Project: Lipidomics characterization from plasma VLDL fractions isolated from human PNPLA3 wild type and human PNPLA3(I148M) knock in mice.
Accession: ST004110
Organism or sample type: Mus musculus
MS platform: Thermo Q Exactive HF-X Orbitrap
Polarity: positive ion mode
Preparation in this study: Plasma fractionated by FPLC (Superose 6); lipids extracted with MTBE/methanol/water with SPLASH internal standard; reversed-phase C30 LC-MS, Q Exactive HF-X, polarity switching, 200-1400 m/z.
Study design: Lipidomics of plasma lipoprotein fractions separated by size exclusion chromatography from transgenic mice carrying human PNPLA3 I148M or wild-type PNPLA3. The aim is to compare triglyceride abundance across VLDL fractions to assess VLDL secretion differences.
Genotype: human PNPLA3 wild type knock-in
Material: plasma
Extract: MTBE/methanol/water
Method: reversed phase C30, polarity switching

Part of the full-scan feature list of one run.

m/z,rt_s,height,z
642.6034,887,1.1e5,-
665.5995,887,1.1e5,-
407.3356,887,9.7e4,-
340.3324,887,9.5e4,-
647.5591,888,3.6e5,1
684.5567,888,1.7e5,-
679.6351,888,1.2e5,-
343.2457,888,9.5e4,-
266.1728,889,1.4e5,-
204.1240,889,1.0e5,-
265.1773,890,9.5e4,-
313.9963,891,1.0e5,-
740.5791,892,1.1e5,-
760.6680,892,1.4e5,-
229.1046,892,1.1e5,-
668.6176,892,1.0e5,-
224.7862,892,1.0e5,-
240.1899,894,1.3e5,-
212.1757,894,1.0e5,-
249.1558,894,9.7e4,-
349.2345,894,9.5e4,-
271.1878,894,9.5e4,-
747.5668,895,1.0e5,-
294.2277,895,9.8e4,-
744.5538,896,2.3e5,-
532.5303,896,1.6e5,-
645.4984,896,1.3e5,-
476.3068,896,1.1e5,-
392.2879,897,1.1e5,-
225.1960,897,1.1e5,-
291.2537,899,1.3e5,-
353.1932,899,1.0e5,-
253.1774,900,9.8e4,-
302.2337,900,1.1e5,-
714.6595,900,1.1e5,-
353.2296,900,1.1e5,-
785.2333,902,1.3e5,-
665.5999,903,1.2e5,-
720.6139,903,1.2e5,-
665.4610,903,1.1e5,-
275.2775,903,1.1e5,-
277.2020,904,1.1e5,-
340.3323,904,1.1e5,-
263.1867,904,1.0e5,-
220.9346,905,1.5e5,-
321.2398,905,1.1e5,-
270.1558,906,1.2e5,-
311.1447,906,1.1e5,-
786.6851,907,1.0e5,-
414.2699,907,1.0e5,-
271.1878,907,1.0e5,-
546.2856,907,1.0e5,-
201.1234,907,9.6e4,-
812.6167,908,4.1e5,1
696.6507,908,2.2e5,-
541.4511,908,1.5e5,-
225.1960,908,9.9e4,-
253.1774,908,9.7e4,-
204.1239,909,9.5e4,-
585.4774,910,1.2e5,-
207.1493,910,1.2e5,-
373.1832,910,1.0e5,-
430.3643,911,1.2e5,-
476.3069,911,1.1e5,-
246.1204,911,1.1e5,-
740.5788,911,9.6e4,-
256.1908,912,1.2e5,-
302.3054,912,1.2e5,-
405.1257,912,1.1e5,-
474.4888,912,1.0e5,-
660.5569,914,1.1e5,-
321.2038,914,1.0e5,-
261.1963,914,9.8e4,-
228.1168,914,1.2e5,-
287.1827,914,9.7e4,-
249.1462,914,9.6e4,-
251.1253,915,1.3e5,-
249.1559,915,1.1e5,-
309.1672,915,1.1e5,-
331.2093,915,1.0e5,-
629.5035,916,1.1e5,-
364.3056,916,1.0e5,-
266.1385,916,9.8e4,-
240.1531,917,1.2e5,-
341.2300,917,9.9e4,-
335.2554,917,9.7e4,-
294.2277,917,9.5e4,-
307.1880,918,1.1e5,-
217.1196,918,9.8e4,-
561.5727,919,9.5e4,-
222.1348,920,1.3e5,-
275.2774,920,9.9e4,-
224.7859,921,1.0e5,-
605.5986,922,1.3e5,-
249.1559,922,9.5e4,-
256.1908,922,1.2e5,-
256.0869,923,1.2e5,-
414.2697,923,9.5e4,-
271.1764,924,1.2e5,-
203.1504,925,1.5e5,-
